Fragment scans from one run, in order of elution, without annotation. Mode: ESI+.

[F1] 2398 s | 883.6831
Peak m/z,Abund
217.003,4
231.101,12
249.000,100
435.534,6
449.226,3
529.418,68
530.398,11
571.618,4
585.461,57
586.558,6
603.360,17
604.443,3

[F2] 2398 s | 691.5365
Peak m/z,Abund
187.141,22
231.072,3
249.061,22
505.405,8
641.614,4
655.544,18
656.499,3
659.483,24
660.497,4
673.459,100
674.547,18

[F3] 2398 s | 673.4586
Peak m/z,Abund
169.079,5
249.090,6
505.415,13
561.512,2
641.493,17
653.530,2
655.515,100
656.634,11

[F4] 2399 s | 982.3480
Peak m/z,Abund
330.968,14
676.844,25
709.524,31
723.727,13
773.891,12
801.692,16
855.132,15
927.828,40
945.099,23
945.888,39
947.514,12
952.936,19
962.284,20
963.832,56
965.233,56
965.859,61
979.691,51
980.637,100

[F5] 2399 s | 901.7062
Peak m/z,Abund
231.149,3
249.048,22
733.638,3
869.674,48
870.705,18
883.687,100
884.659,41

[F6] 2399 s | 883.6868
Peak m/z,Abund
217.085,9
231.182,13
249.137,100
250.036,5
338.706,3
355.279,2
357.417,8
435.516,9
449.433,7
491.490,2
529.413,89
530.442,14
571.335,2
585.425,65
586.506,13
603.402,14
653.729,4
851.908,5

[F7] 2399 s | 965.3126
Peak m/z,Abund
249.086,25
310.935,13
313.163,6
603.360,8
621.421,6
659.606,6
673.617,15
691.403,41
777.668,14
779.945,6
932.814,10
933.725,42
945.234,6
945.842,16
946.944,14
947.824,100
948.870,11
962.708,15

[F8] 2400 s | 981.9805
Peak m/z,Abund
330.742,34
431.462,17
485.097,13
486.369,19
487.343,26
705.422,40
714.911,13
756.567,15
871.756,12
927.591,32
928.609,54
944.989,37
945.800,46
946.576,19
951.754,19
963.554,100
965.704,85
979.740,74

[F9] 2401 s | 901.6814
Peak m/z,Abund
231.097,2
249.062,21
733.711,3
869.765,43
870.691,16
883.714,100
884.634,35

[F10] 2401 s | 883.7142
Peak m/z,Abund
217.013,7
231.084,17
249.084,100
250.105,3
319.355,8
339.390,4
355.403,2
357.386,4
435.327,5
529.323,81
530.283,12
571.586,9
585.435,55
586.270,7
603.480,19
604.440,4
653.540,5
865.710,3

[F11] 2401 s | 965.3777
Peak m/z,Abund
249.071,18
310.923,7
585.578,6
603.412,5
621.456,4
673.514,8
691.409,30
777.920,13
795.914,5
932.130,6
933.713,50
934.864,5
945.669,25
946.810,15
947.715,100
948.706,9
962.835,15
963.827,9

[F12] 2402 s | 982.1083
Peak m/z,Abund
331.044,19
363.163,31
580.645,8
709.226,16
713.846,9
714.751,25
782.733,11
838.747,14
877.801,9
890.808,9
928.065,29
929.633,11
945.712,32
946.819,9
951.607,15
963.624,47
965.610,100
979.660,65

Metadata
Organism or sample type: Halococcoides cellulosivorans
Mass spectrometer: LTQ XL
Preparation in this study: Freeze-dried biomass extracted by modified Bligh-Dyer, redissolved in hexane:isopropanol:water, analysed by normal-phase HPLC-ion trap MS (LTQ XL).
This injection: material: archaeal biomass lipid extract; setting: hypersaline lake isolate
Project: Lipidome of archaea From Hypersaline Lakes2
